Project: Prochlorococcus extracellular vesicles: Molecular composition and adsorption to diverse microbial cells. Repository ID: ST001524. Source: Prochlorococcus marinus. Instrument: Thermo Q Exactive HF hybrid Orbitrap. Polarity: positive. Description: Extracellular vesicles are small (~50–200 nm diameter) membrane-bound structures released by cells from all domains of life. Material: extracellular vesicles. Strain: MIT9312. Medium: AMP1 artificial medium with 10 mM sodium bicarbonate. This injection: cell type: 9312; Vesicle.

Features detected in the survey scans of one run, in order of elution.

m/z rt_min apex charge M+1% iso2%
507.918 14.27 1.8e5 - - -
375.944 14.27 1.7e5 - - -
708.815 14.27 1.3e5 - - -
490.891 14.27 1.2e5 - - -
605.895 14.27 1.2e5 - - -
703.872 14.27 8.5e4 - - -
806.792 14.27 6.3e4 - - -
284.970 14.27 4.6e4 - - -
409.941 14.28 1.6e5 - - -
115.557 14.28 1.4e5 - - -
417.888 14.28 8.0e4 - - -
145.108 14.28 4.7e4 - - -
104.082 14.28 4.6e4 - - -
115.059 14.30 7.7e4 - - -
438.863 14.31 1.1e5 - - -
599.800 14.31 1.0e5 - - -
801.848 14.31 5.2e4 - - -
555.817 14.31 4.4e4 - - -
196.961 14.33 4.9e5 - - -
126.077 14.36 5.5e4 - - -
686.261 14.36 4.6e4 - - -
282.973 14.38 3.3e5 - - -
765.206 14.38 9.9e4 - - -
400.930 14.38 4.2e4 - - -
144.081 14.39 4.6e4 - - -
153.102 14.39 4.3e4 - - -
667.228 14.41 6.6e4 - - -
334.918 14.41 5.4e4 - - -
684.256 14.42 5.5e5 1 32 -
689.211 14.42 5.6e4 - - -
320.991 14.42 5.1e4 - - -
317.908 14.44 1.4e5 - - -
221.128 14.44 7.4e4 - - -
85.051 14.44 4.8e4 - - -
142.119 14.45 6.2e4 - - -
318.994 14.47 2.7e5 - - -
437.868 14.47 1.1e5 - - -
319.989 14.47 5.0e4 - - -
216.085 14.47 5.0e4 - - -
107.061 14.47 4.4e4 - - -
